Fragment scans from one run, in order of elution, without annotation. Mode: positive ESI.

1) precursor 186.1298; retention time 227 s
105.029;14
108.079;19
145.107;28
163.116;51
164.112;21
181.131;29
181.926;3
181.949;7
186.131;100

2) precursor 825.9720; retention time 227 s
165.096;15
232.923;18
233.070;15
245.901;15
279.829;20
335.909;15
337.901;20
391.123;18
561.911;16
607.788;15
695.962;19
765.140;17
822.031;20
825.973;100

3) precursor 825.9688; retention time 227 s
166.024;70
183.897;69
209.049;68
245.905;100
282.934;72
425.943;93
447.895;65
533.804;69
581.945;84
593.418;65
609.721;65
636.357;69
732.268;79
778.487;93

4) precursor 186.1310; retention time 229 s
80.016;26
84.961;23
117.984;8
127.085;20
128.093;18
130.065;19
145.106;18
163.111;100
164.059;17
186.131;96

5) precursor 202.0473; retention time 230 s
101.052;100

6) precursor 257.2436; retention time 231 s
105.036;9
111.087;16
157.129;20
163.089;17
163.149;18
164.079;13
219.102;18
239.127;23
250.917;5
257.242;100

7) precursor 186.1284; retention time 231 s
100.994;11
127.098;14
137.017;14
145.089;10
145.104;18
146.094;12
163.052;11
163.083;20
163.115;100
165.113;9
167.083;9
170.054;8
181.124;31
186.132;82

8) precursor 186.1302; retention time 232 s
93.038;9
123.121;16
129.031;10
143.103;15
145.105;24
153.066;13
163.117;100
164.113;33
181.086;3
181.114;10
181.134;13
181.957;12
182.125;3

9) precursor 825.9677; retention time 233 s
225.915;16
299.882;20
337.106;30
337.893;19
355.891;21
357.888;20
365.125;22
392.089;17
397.146;17
448.814;17
581.924;23
583.941;19
823.017;17
825.977;100

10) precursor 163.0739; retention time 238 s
104.938;7
105.034;26
163.073;100

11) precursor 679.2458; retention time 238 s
337.102;54
338.063;5
338.098;8
365.065;8
365.133;100
366.142;16
367.144;5
635.312;2

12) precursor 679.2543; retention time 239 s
337.104;53
338.100;12
339.109;3
365.009;2
365.135;100
366.064;3
366.145;21
367.142;5

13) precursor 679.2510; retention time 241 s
337.105;39
338.105;9
365.069;10
365.135;100
366.139;19
367.136;5

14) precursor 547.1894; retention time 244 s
233.077;12
234.089;5
245.065;2
336.975;3
337.014;3
337.106;100
338.106;22
339.102;3
347.000;2
365.036;2
365.120;3
513.174;3
538.502;3

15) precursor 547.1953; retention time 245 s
119.988;4
232.947;5
233.076;15
278.193;4
284.033;4
285.069;6
291.103;4
308.177;5
337.023;6
337.104;100
338.075;8
338.111;21
503.161;4
511.036;5

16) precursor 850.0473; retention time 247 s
173.993;16
227.934;21
261.103;19
293.170;16
297.957;16
315.083;20
451.962;16
601.061;18
675.951;17
675.999;21
807.821;20
807.998;100
808.960;16
850.046;46

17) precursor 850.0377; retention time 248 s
182.964;14
247.927;11
299.913;13
315.945;11
317.940;20
319.933;18
359.933;12
583.985;13
610.985;15
675.985;13
807.887;13
807.991;100
808.987;28
850.047;27

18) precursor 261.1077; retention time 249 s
122.559;4
261.107;100

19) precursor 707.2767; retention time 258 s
199.114;4
232.783;4
337.097;9
339.107;4
363.024;5
365.134;100
366.061;4
366.138;18
394.194;4
408.060;9
409.059;15
455.293;4
511.182;4
625.258;3

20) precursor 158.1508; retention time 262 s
143.530;100

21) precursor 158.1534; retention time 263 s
123.079;12
158.153;100

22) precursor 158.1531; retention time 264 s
111.072;12
116.983;16
133.961;10
136.056;10
141.095;12
146.961;8
158.156;100

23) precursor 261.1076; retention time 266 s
105.036;61
141.083;100
176.160;85
235.053;60

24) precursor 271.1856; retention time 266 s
89.060;49
105.041;80
149.057;54
165.099;54
193.126;100
234.177;54
245.097;47
256.031;73
263.080;42
269.070;62

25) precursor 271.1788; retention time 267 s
105.040;100
124.060;21
229.195;37

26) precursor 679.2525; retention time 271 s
337.046;3
337.103;45
338.107;9
365.014;2
365.135;100
366.137;22
367.126;2

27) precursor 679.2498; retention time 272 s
337.047;7
337.105;59
338.077;5
338.102;12
339.111;3
365.028;3
365.133;100
366.064;2
366.138;20
367.132;4

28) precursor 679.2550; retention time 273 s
243.092;2
337.102;72
338.112;10
365.135;100
366.135;22
367.146;4

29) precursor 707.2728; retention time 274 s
175.017;7
296.989;5
337.098;20
365.135;100
366.141;30
378.936;6
400.094;6
407.057;15
409.038;7
410.080;6
435.265;6
536.758;5
567.158;6
705.202;5

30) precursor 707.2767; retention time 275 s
160.983;5
213.113;7
243.097;5
265.083;7
292.886;6
316.124;4
344.136;4
365.136;100
366.143;23
406.198;7
407.064;14
408.051;18
464.905;5
585.099;7

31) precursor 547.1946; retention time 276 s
202.959;3
233.073;20
234.065;2
283.029;2
284.978;2
294.078;3
313.068;3
337.101;100
338.107;20
339.103;3
353.185;4
365.104;3
389.021;2
407.059;4

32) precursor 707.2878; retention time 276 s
160.985;6
268.050;6
337.098;14
365.062;9
365.131;100
366.121;19
366.144;14
393.017;5
407.009;7
407.051;14
409.065;9
411.049;8
559.026;6
579.969;6

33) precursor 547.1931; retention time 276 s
233.078;12
336.953;2
337.101;100
338.058;3
338.104;18

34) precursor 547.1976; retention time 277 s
233.073;16
336.968;2
337.013;3
337.103;100
338.069;5
338.106;14
339.102;3
340.118;4
341.098;3
435.089;2
453.931;2

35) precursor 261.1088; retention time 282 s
139.074;100
203.042;98
220.038;70

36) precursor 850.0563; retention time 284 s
340.930;24
391.896;21
435.065;18
451.917;19
461.093;20
505.135;20
543.939;17
550.055;20
552.941;19
561.304;21
565.026;20
807.884;35
808.009;100
850.048;46

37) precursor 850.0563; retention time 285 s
155.127;20
357.887;20
411.920;27
440.974;25
452.950;19
510.594;18
564.984;18
635.255;20
675.968;21
807.721;26
807.899;43
808.010;100
809.015;48
850.059;39

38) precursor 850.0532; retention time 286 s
228.921;17
266.918;19
319.897;21
338.110;16
402.293;17
408.036;20
495.244;18
522.853;23
563.949;20
675.988;28
808.012;100
808.929;21
809.014;37
850.065;61

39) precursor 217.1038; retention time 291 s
105.033;30
179.976;16
195.043;22
197.015;44
215.014;23
217.101;100

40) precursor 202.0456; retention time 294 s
106.040;12
161.054;18
180.014;5
202.045;100

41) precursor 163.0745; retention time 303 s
105.031;18
106.033;11
140.977;5
163.072;100

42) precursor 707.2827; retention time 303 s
215.006;5
267.308;6
337.049;5
337.081;5
337.096;5
365.065;8
365.136;100
366.087;5
366.139;17
409.037;14
409.998;4
471.159;7
663.103;6
664.059;5

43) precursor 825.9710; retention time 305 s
239.089;16
247.942;21
263.900;42
265.892;18
281.993;14
292.173;14
324.997;24
361.930;18
407.052;24
408.080;20
508.973;18
512.986;18
544.311;19
825.962;100

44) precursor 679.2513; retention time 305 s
243.098;3
337.027;4
337.103;47
338.108;7
365.134;100
366.055;3
366.138;16
367.075;2
367.145;4

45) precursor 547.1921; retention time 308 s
150.060;3
233.009;3
233.077;11
234.072;3
299.038;3
307.143;2
313.056;2
319.215;3
337.017;5
337.103;100
338.103;11
452.316;2

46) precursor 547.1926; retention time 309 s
160.990;2
233.054;6
233.079;7
337.104;100
338.021;3
338.083;15
338.107;13
352.998;2
365.142;2
368.449;2
390.099;3

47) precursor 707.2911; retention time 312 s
196.939;6
206.046;5
244.096;6
337.103;18
365.078;15
365.129;100
366.123;16
367.131;11
371.068;7
405.048;6
407.060;5
410.056;11
417.127;5
532.308;7

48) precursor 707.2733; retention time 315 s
239.991;6
305.040;9
329.193;6
337.074;16
338.116;8
365.039;5
365.096;31
365.135;100
366.140;22
368.150;5
409.039;14
419.116;5
681.936;5
687.413;5

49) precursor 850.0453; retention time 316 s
244.926;12
245.933;23
246.901;14
246.919;13
247.933;13
258.971;18
407.040;13
410.012;17
523.982;16
593.312;11
637.322;12
807.911;18
808.014;100
808.994;13

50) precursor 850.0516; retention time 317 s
206.975;13
228.916;14
273.144;13
286.998;16
317.923;18
338.084;14
348.950;14
359.025;14
449.962;19
535.272;15
563.951;23
807.688;14
807.988;100
809.018;27

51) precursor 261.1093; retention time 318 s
152.591;4
261.110;100

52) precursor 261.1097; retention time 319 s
225.151;8
261.108;100

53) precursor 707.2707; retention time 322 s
149.052;8
243.076;6
337.074;6
365.005;7
365.132;100
366.140;24
389.041;7
407.035;13
409.049;8
409.073;6
410.064;6
523.135;6
531.285;6
581.205;6

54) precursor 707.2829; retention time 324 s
243.099;6
337.098;20
342.925;8
365.134;100
366.101;15
366.134;13
367.125;7
391.067;6
396.063;5
407.054;6
410.057;6
414.228;9
579.978;5
582.026;9

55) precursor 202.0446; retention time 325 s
87.032;24
182.010;15
202.045;100

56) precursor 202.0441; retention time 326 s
85.103;10
87.031;13
128.959;8
160.966;14
174.977;10
180.012;18
181.056;16
202.047;100

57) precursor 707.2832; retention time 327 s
337.037;6
337.101;31
365.048;14
365.125;100
366.113;15
366.138;30
366.201;9
367.147;12
407.057;21
408.053;9
408.927;6
409.030;6
429.019;7
622.045;7

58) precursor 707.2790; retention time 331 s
187.028;4
243.083;5
337.094;9
365.135;100
366.147;17
367.135;6
367.162;4
393.166;5
408.055;5
409.052;14
410.007;4
414.940;5
515.178;5
602.362;5

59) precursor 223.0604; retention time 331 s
181.107;4
196.976;8
197.148;10
207.024;6
223.062;100

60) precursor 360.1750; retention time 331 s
105.032;14
163.074;100
164.059;11
164.088;4
221.098;4
301.047;4
339.216;4

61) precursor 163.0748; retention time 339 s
105.035;100

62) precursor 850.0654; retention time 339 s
236.933;18
256.952;17
319.945;16
337.877;16
338.105;24
338.199;19
350.069;26
467.121;18
472.968;33
501.119;17
563.972;23
807.703;17
808.005;100
850.057;46

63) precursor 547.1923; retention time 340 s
233.080;10
235.178;5
241.042;3
289.150;4
335.183;4
337.013;5
337.105;100
338.028;3
338.107;20
339.071;5
339.096;3
407.058;5
513.213;4
545.031;5

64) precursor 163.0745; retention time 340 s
105.003;13
105.036;49
163.071;100

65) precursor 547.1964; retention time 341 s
173.021;3
233.074;18
234.073;4
248.907;3
275.116;3
337.097;100
338.026;4
338.105;18
339.115;6
389.022;2
435.101;4
471.154;2
511.170;2
513.176;3

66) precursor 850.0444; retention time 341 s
178.082;16
233.075;25
249.906;16
255.941;14
299.890;21
308.012;14
331.218;15
337.887;21
365.150;19
543.945;14
635.955;13
675.946;13
807.987;100
809.007;25

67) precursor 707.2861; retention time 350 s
233.077;6
282.005;4
337.111;5
364.982;6
365.135;100
365.235;5
366.104;8
366.142;45
367.107;4
397.077;6
409.051;16
412.048;6
537.217;6
705.170;6

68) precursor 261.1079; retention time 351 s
156.002;10
225.145;3
261.111;100

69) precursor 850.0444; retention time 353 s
323.001;15
329.224;18
343.077;16
473.941;17
523.939;20
536.028;16
607.942;23
610.020;24
668.269;16
675.947;30
694.007;16
807.999;100
808.048;26
816.389;19

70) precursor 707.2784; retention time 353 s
262.094;4
337.103;10
338.112;4
359.182;6
364.988;6
365.133;100
366.118;20
367.144;10
392.026;5
395.080;4
407.066;3
409.029;5
409.063;7
465.207;4

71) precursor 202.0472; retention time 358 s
95.027;3
99.038;5
121.090;9
183.086;4
202.047;100

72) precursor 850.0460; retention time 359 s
228.912;15
320.922;11
376.144;11
432.932;11
500.988;12
591.267;12
636.271;10
656.981;12
676.017;11
676.987;11
807.681;10
807.938;21
807.990;100
809.013;10

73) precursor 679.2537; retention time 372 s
337.001;3
337.102;72
338.113;9
339.119;3
365.018;3
365.135;100
366.137;27
367.139;6

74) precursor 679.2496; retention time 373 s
337.105;53
338.107;10
339.107;3
365.135;100
366.142;29
367.140;3

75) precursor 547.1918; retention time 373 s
233.083;13
234.048;4
234.084;6
283.024;5
331.222;6
337.029;4
337.099;100
338.057;5
338.099;14
339.078;4
359.036;4
407.062;5
408.044;4
426.914;4

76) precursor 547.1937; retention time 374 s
221.105;5
233.080;11
234.082;6
287.954;3
336.956;8
336.996;8
337.019;8
337.104;100
338.107;15
339.119;6
370.955;3
391.285;3
448.268;2
485.287;3

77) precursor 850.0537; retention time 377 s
191.068;19
236.940;13
250.909;20
267.145;15
338.119;26
357.943;12
365.121;20
388.669;13
388.999;13
533.003;14
665.261;12
807.937;35
808.007;100
809.000;35

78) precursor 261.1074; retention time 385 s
99.046;14
143.101;11
227.052;13
234.191;9
261.106;100

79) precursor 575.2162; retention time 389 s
227.031;10
234.118;10
261.055;9
261.110;29
295.024;11
297.032;9
319.072;16
337.108;65
338.000;11
338.094;16
353.184;11
365.035;9
365.136;100
366.128;39

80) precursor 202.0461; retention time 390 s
88.040;25
106.049;23
149.122;16
158.104;10
202.043;100

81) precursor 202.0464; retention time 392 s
107.057;11
177.956;13
179.001;9
202.049;100

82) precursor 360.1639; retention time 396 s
105.037;11
163.015;5
163.075;100
164.082;15
165.083;4
227.200;4
247.243;4
278.158;3
287.066;3
318.141;4
339.225;4
341.259;4
344.151;4
357.224;5

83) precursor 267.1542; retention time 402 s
135.119;18
154.867;4
207.062;20
207.207;25
231.130;27
248.236;23
249.099;24
249.147;21
250.096;20
265.077;18
267.153;100

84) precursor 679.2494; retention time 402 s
337.102;72
338.105;12
365.132;100
366.138;31
367.143;4

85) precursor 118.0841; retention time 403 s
91.051;14
118.085;100

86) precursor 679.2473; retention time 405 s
337.101;40
338.109;6
365.017;2
365.042;2
365.054;2
365.134;100
366.066;2
366.143;22
367.136;4

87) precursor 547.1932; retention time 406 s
233.050;5
233.078;16
234.064;5
337.104;100
338.109;36
339.122;5
506.297;3
544.983;4
545.359;5

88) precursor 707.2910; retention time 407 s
243.089;5
337.106;18
338.045;5
338.095;5
365.028;5
365.088;19
365.137;100
366.122;13
367.140;13
407.046;4
410.066;5
564.959;5
663.334;6
686.026;4

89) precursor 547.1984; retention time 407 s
123.045;4
151.974;6
219.207;4
233.068;13
248.136;6
259.094;6
337.023;4
337.103;100
338.104;17
339.016;4
339.098;5
407.038;3
525.978;5
544.529;4

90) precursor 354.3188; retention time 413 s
99.063;57
105.038;44
222.053;41
265.239;27
276.207;48
293.163;33
303.161;27
313.277;32
313.307;59
331.300;100
332.281;31
333.277;31
337.263;30
349.321;29

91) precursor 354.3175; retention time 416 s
233.070;15
249.145;19
295.188;16
309.153;13
311.133;17
313.191;13
313.300;19
331.125;5
331.219;8
331.248;24
331.301;26
354.319;100

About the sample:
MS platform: maXis
This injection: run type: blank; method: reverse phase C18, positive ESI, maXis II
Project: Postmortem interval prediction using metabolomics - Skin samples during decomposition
